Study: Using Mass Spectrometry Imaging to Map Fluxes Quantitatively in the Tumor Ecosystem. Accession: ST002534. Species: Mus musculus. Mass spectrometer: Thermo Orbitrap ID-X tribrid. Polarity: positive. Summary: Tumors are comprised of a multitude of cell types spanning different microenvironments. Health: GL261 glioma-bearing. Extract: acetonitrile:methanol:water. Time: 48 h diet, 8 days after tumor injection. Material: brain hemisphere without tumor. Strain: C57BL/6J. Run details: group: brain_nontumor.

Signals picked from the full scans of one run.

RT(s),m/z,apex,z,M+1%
536,177.975,1.4e4,-,-
536,139.123,5.7e3,-,-
536,141.051,4.6e3,-,-
536,133.063,4.1e3,-,-
536,494.851,3.2e3,-,-
536,193.133,2.6e3,-,-
536,412.864,2.3e3,-,-
538,121.966,2.6e4,-,-
538,194.084,1.5e4,-,-
538,770.765,8.3e3,-,-
538,123.100,7.3e3,-,-
538,131.118,7.2e3,-,-
538,236.934,6.0e3,-,-
538,139.018,5.2e3,-,-
538,86.096,4.9e3,-,-
538,528.886,4.2e3,-,-
538,137.046,3.7e3,-,-
540,640.046,2.6e4,-,-
540,105.104,1.3e4,-,-
540,353.003,7.8e3,-,-
540,266.966,6.4e3,-,-
540,93.045,6.3e3,-,-
540,816.009,5.7e3,-,-
540,152.071,4.8e3,-,-
540,111.092,4.8e3,-,-
540,442.930,4.6e3,-,-
540,205.154,4.2e3,-,-
542,89.060,7.0e3,-,-
542,72.081,6.0e3,-,-
542,86.060,5.7e3,-,-
542,154.061,2.3e3,-,-
544,714.811,5.4e3,-,-
544,102.055,3.3e3,-,-
546,173.477,2.9e4,-,-
546,105.104,2.4e4,-,-
546,340.019,1.3e4,-,-
546,88.076,9.3e3,-,-
546,104.099,7.7e3,-,-
546,104.114,7.5e3,-,-
546,322.993,7.2e3,-,-
546,714.644,6.1e3,-,-
546,123.080,5.5e3,-,-
546,104.097,4.6e3,-,-
546,104.096,3.8e3,-,-
546,729.811,3.5e3,-,-
547,130.159,1.5e4,-,-
547,97.991,6.3e3,-,-
547,104.095,6.0e3,-,-
547,104.116,5.7e3,-,-
547,104.118,5.7e3,-,-
547,104.075,3.6e3,-,-
547,104.425,3.5e3,-,-
549,132.077,9.8e3,-,-
549,614.772,8.2e3,-,-
549,184.073,8.2e3,-,-
549,572.850,4.6e3,-,-
549,104.092,4.1e3,-,-
549,104.119,4.0e3,-,-
549,104.136,3.4e3,-,-
549,149.023,2.9e3,-,-
551,173.478,2.3e4,-,-
551,194.084,1.4e4,-,-
551,87.044,1.1e4,-,-
551,86.096,7.1e3,-,-
551,103.075,6.6e3,-,-
551,104.080,5.0e3,-,-
551,553.846,4.7e3,-,-
551,75.055,2.9e3,-,-
551,203.083,2.4e3,-,-
551,80.024,2.3e3,-,-
553,523.998,2.8e4,-,-
553,750.791,1.3e4,-,-
553,253.965,1.2e4,-,-
553,177.975,1.1e4,-,-
553,612.812,8.4e3,-,-
553,779.519,8.1e3,-,-
553,188.070,7.1e3,-,-
553,97.076,4.4e3,-,-
553,118.065,4.1e3,-,-
555,341.003,1.4e4,-,-
555,90.091,9.6e3,-,-
555,109.076,6.4e3,-,-
555,116.071,5.3e3,-,-
557,158.959,2.3e4,-,-
557,390.882,7.8e3,-,-
557,414.862,6.0e3,-,-
557,234.077,4.0e3,-,-
557,779.609,3.8e3,-,-
557,222.149,3.2e3,-,-
557,122.071,3.0e3,-,-
559,109.076,1.4e4,-,-
559,145.134,1.2e4,-,-
559,126.103,1.1e4,-,-
559,110.071,1.1e4,-,-
559,112.051,9.4e3,-,-
559,132.077,8.7e3,-,-
559,158.154,8.7e3,-,-
559,100.076,7.4e3,-,-
559,115.087,6.9e3,-,-
559,265.112,6.7e3,-,-
561,178.975,1.5e4,-,-
561,164.128,5.7e3,-,-
561,82.048,3.4e3,-,-
563,393.908,9.9e3,-,-
563,114.091,8.7e3,-,-
565,98.984,3.6e4,-,-
565,130.050,9.6e3,-,-
565,190.107,9.4e3,-,-
565,157.028,6.9e3,-,-
565,86.060,5.2e3,-,-
565,134.118,3.4e3,-,-
565,176.960,2.7e3,-,-
567,80.049,1.8e4,-,-
567,123.964,1.0e4,-,-
567,116.143,7.9e3,-,-
567,87.044,7.8e3,-,-
567,83.060,7.2e3,-,-
567,214.927,6.2e3,-,-
567,714.562,5.1e3,-,-
567,116.002,4.4e3,-,-
567,162.008,3.7e3,-,-
567,238.935,3.2e3,-,-
569,72.081,5.7e3,-,-
569,132.102,5.5e3,-,-
569,106.052,4.1e3,-,-
569,742.812,2.8e3,-,-
569,132.065,2.5e3,-,-
570,123.080,5.4e3,-,-
570,113.107,5.1e3,-,-
570,99.055,4.4e3,-,-
570,152.082,3.2e3,-,-
570,134.012,2.7e3,-,-
570,88.233,2.0e3,-,-
572,104.037,1.4e4,-,-
572,152.071,8.5e3,-,-
572,139.123,7.5e3,-,-
572,107.060,2.9e3,-,-
572,252.144,2.5e3,-,-
572,139.095,2.4e3,-,-
572,369.250,2.2e3,-,-
574,236.934,7.5e3,-,-
574,188.070,5.3e3,-,-
574,129.102,3.6e3,-,-
574,200.128,2.5e3,-,-
576,93.045,7.1e3,-,-
576,103.075,6.2e3,-,-
576,199.987,5.6e3,-,-
576,111.092,5.5e3,-,-
576,84.044,5.2e3,-,-
576,132.056,5.0e3,-,-
576,111.055,4.8e3,-,-
576,436.847,2.6e3,-,-
578,145.134,1.4e4,-,-
578,110.071,9.2e3,-,-
578,123.100,6.1e3,-,-
578,89.060,5.8e3,-,-
578,164.128,5.7e3,-,-
578,118.086,4.9e3,-,-
578,148.060,4.4e3,-,-
578,101.071,2.8e3,-,-
578,133.063,2.1e3,-,-
580,203.150,1.3e4,-,-
580,95.060,6.1e3,-,-
580,120.065,2.3e3,-,-
582,115.087,8.1e3,-,-
582,131.118,6.5e3,-,-
582,116.143,6.4e3,-,-
582,714.810,5.5e3,-,-
582,123.080,4.7e3,-,-
582,97.991,4.0e3,-,-
584,74.096,1.7e4,-,-
584,130.159,1.5e4,-,-
584,189.158,1.3e4,-,-
584,132.077,1.1e4,-,-
584,87.044,8.4e3,-,-
584,83.060,7.8e3,-,-
584,113.107,7.6e3,-,-
584,188.070,6.7e3,-,-
584,103.956,6.0e3,-,-
584,111.092,4.8e3,-,-
584,137.046,4.0e3,-,-
584,529.903,3.4e3,-,-
584,152.107,2.7e3,-,-
584,111.080,2.1e3,-,-
586,92.036,5.1e4,-,-
586,212.092,3.7e4,-,-
586,306.082,8.9e3,-,-
586,130.050,5.7e3,-,-
586,125.071,4.1e3,-,-
586,124.059,3.1e3,-,-
586,126.066,2.9e3,-,-
586,115.123,2.8e3,-,-
588,177.975,1.2e4,-,-
588,116.071,5.5e3,-,-
588,97.991,4.4e3,-,-
588,394.883,2.9e3,-,-
590,132.077,1.2e4,-,-
590,92.035,6.4e3,-,-
590,367.135,5.3e3,-,-
590,157.028,4.7e3,-,-
